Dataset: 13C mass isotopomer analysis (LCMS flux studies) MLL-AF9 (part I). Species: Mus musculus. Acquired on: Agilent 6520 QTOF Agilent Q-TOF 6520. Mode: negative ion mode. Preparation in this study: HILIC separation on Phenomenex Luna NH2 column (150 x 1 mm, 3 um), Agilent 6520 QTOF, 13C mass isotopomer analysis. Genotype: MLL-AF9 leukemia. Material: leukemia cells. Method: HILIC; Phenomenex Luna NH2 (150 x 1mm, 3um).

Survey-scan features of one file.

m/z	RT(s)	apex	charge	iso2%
764.504	231	1.8e4	1	43
171.137	241	9.2e3	1	-
279.196	243	6.7e3	-	-
367.356	247	1.2e4	1	-
157.122	254	3.0e4	1	-
479.173	255	6.6e3	1	22
466.160	256	1.2e4	-	-
335.221	259	2.0e4	1	-
371.197	259	1.2e4	1	-
405.154	261	6.2e4	-	-
285.097	262	1.2e4	-	-
525.142	262	1.1e4	-	-
465.161	264	3.3e4	-	-
599.231	266	1.7e4	1	-
271.100	266	8.0e3	1	-
333.090	267	3.5e4	1	8
407.155	267	8.1e3	-	-
192.048	268	4.0e4	1	7
406.156	268	2.1e4	-	-
143.107	269	6.8e3	-	-
881.519	270	7.1e3	1	-
289.098	272	9.7e3	-	-
164.070	279	4.6e4	1	1
116.071	283	1.1e4	-	-
491.339	284	6.8e3	-	-
203.082	293	1.2e4	1	-
619.287	298	2.4e4	1	-
883.534	299	5.4e4	1	-
597.303	300	1.8e4	-	-
857.518	302	8.3e4	1	-
797.527	303	7.9e3	-	-
595.287	306	8.9e3	-	-
747.518	308	1.1e5	1	-
571.287	308	1.5e4	-	-
599.319	309	9.5e4	1	8
721.501	309	1.2e4	1	-
807.502	311	1.8e4	1	-
125.017	312	1.5e4	1	-
749.526	312	1.4e4	1	-
169.006	313	6.9e3	-	-
859.531	314	4.0e4	1	-
833.518	315	6.0e4	1	-
215.032	317	9.1e3	-	-
182.012	317	8.5e3	-	-
228.080	318	9.9e3	-	-
840.541	318	9.4e3	-	-
620.481	319	8.6e3	1	-
737.536	323	1.0e5	-	-
773.533	323	4.0e4	1	-
762.579	323	1.3e4	-	-
734.534	324	9.0e4	1	-
869.554	324	1.8e4	-	-
687.545	324	1.1e4	1	26
477.370	325	7.7e3	1	-
738.539	327	4.3e4	-	-
996.012	327	1.1e4	1	-
763.588	327	7.8e3	-	-
135.030	328	1.6e5	1	-
761.579	328	2.7e4	-	-
843.543	328	1.2e4	-	-
870.558	330	9.7e3	-	-
739.540	331	4.9e4	-	-
597.482	334	6.5e3	-	-
546.464	334	6.3e3	1	43
741.528	338	1.4e4	-	-
596.479	339	1.5e4	-	-
114.055	342	2.4e4	-	-
802.553	346	6.6e3	-	-
740.522	347	2.8e4	-	-
716.439	349	7.3e3	-	-
659.545	351	7.7e3	-	-
742.521	352	1.0e4	-	-
717.435	352	6.8e3	1	-
715.433	353	1.5e4	-	-
208.064	353	9.0e3	-	-
764.551	354	9.3e3	1	-
790.559	366	1.9e4	1	-
840.571	366	8.0e3	-	-
766.516	367	5.8e4	1	41
736.537	368	4.0e4	-	-
268.075	390	3.5e4	1	-
130.050	391	5.0e4	-	-
267.073	394	2.9e5	-	-
303.049	394	3.7e4	1	36
135.031	398	2.6e4	-	-
792.532	410	7.6e4	1	43
816.565	414	3.7e4	1	-
465.168	414	8.3e3	1	-
820.549	416	8.3e3	-	-
175.042	416	7.4e3	-	-
190.053	418	1.0e4	1	-
818.549	422	1.9e4	1	-
166.017	424	1.1e4	1	-
242.079	428	2.4e4	-	-
292.071	431	1.9e4	-	-
842.575	431	8.4e3	-	-
294.068	431	7.4e3	-	-
180.065	433	2.4e4	1	-
316.116	436	1.0e4	-	-
882.572	437	1.2e4	1	-
